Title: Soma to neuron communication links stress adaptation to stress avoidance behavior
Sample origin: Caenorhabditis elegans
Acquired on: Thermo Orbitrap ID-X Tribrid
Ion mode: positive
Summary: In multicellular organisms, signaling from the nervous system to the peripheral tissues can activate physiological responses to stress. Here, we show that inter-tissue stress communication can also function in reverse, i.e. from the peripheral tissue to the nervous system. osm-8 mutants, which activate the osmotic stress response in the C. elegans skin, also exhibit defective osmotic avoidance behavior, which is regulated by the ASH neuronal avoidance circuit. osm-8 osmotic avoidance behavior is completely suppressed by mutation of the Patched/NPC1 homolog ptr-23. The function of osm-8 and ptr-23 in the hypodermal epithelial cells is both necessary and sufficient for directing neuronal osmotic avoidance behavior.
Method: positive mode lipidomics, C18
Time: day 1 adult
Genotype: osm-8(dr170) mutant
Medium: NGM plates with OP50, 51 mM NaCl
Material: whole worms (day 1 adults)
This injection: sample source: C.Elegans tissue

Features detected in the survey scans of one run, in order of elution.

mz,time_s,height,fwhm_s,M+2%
434.348,209,6.4e5,9,-
416.374,209,3.2e5,9,-
739.972,209,2.8e5,6,-
616.360,209,2.4e5,8,-
265.253,209,2.3e5,9,-
475.374,209,2.3e5,9,-
460.363,209,2.0e5,9,-
442.389,209,1.8e5,55,-
770.460,209,1.6e5,26,-
888.524,209,1.6e5,47,-
283.263,209,1.5e5,17,-
778.450,209,1.5e5,8,-
385.222,209,1.4e5,90,-
365.305,209,1.4e5,18,-
502.337,209,1.1e5,15,-
536.307,209,9.8e4,12,-
428.301,209,9.3e4,14,-
716.450,211,8.8e5,8,-
548.370,211,4.6e5,6,-
655.398,211,3.7e5,6,-
337.274,211,3.2e5,26,-
425.775,211,2.8e5,8,-
379.216,211,2.7e5,114,-
650.440,211,2.4e5,15,-
746.980,211,2.2e5,15,-
662.908,211,2.1e5,12,-
323.295,211,1.9e5,46,-
253.144,211,1.9e5,73,-
881.561,211,1.8e5,15,-
832.055,211,1.5e5,23,-
415.212,211,1.4e5,21,-
458.384,211,1.4e5,37,-
335.190,211,1.3e5,138,-
383.243,211,1.2e5,18,-
434.311,211,1.2e5,81,-
934.528,211,1.2e5,50,-
425.215,211,1.1e5,20,-
746.562,211,9.3e4,6,-
884.528,212,3.2e5,35,-
531.661,212,2.4e5,9,-
335.295,212,2.1e5,20,-
574.317,212,1.8e5,9,-
553.256,212,1.7e5,6,-
382.332,212,1.5e5,21,-
555.039,212,1.5e5,12,-
470.384,212,1.4e5,68,-
1323.806,212,1.3e5,9,-
454.425,212,1.3e5,23,-
672.526,212,1.2e5,23,-
444.368,212,1.2e5,11,-
412.342,212,1.1e5,18,-
618.379,214,8.4e5,9,-
352.321,214,6.8e5,11,-
796.987,214,5.7e5,12,-
275.258,214,4.1e5,6,-
446.348,214,2.4e5,12,-
903.542,214,2.3e5,40,-
504.317,214,1.6e5,53,-
854.517,214,1.6e5,24,-
918.534,214,1.4e5,43,-
710.439,214,1.4e5,21,-
374.290,214,1.3e5,20,-
800.471,214,1.3e5,21,-
456.368,214,1.2e5,108,-
354.300,214,1.1e5,14,-
464.358,215,3.0e5,6,-
381.336,215,2.8e5,35,-
746.461,215,2.4e5,21,-
900.523,215,2.3e5,43,-
666.435,215,2.2e5,14,-
398.363,215,2.2e5,21,-
866.518,215,2.1e5,41,-
798.492,215,2.1e5,17,-
724.438,215,2.0e5,8,-
874.523,215,1.9e5,32,-
824.508,215,1.9e5,38,-
454.389,215,1.6e5,38,-
890.516,215,1.6e5,26,-
407.352,215,1.6e5,20,-
354.337,215,1.6e5,8,-
786.491,215,1.5e5,32,-
416.337,215,1.4e5,23,-
742.466,215,1.4e5,24,-
411.310,215,1.4e5,11,-
512.430,215,1.3e5,23,-
702.536,215,1.3e5,56,-
269.211,215,9.3e4,17,-
608.393,217,6.0e5,14,-
664.419,217,4.8e5,9,-
614.484,217,3.2e5,40,-
748.475,217,2.9e5,9,-
426.394,217,2.7e5,32,-
311.258,217,1.9e5,26,-
421.368,217,1.6e5,50,-
552.329,217,1.6e5,8,-
828.503,217,1.5e5,30,-
844.497,217,1.4e5,41,-
788.471,217,1.2e5,11,-
402.321,217,1.1e5,93,-
858.511,217,1.1e5,17,-
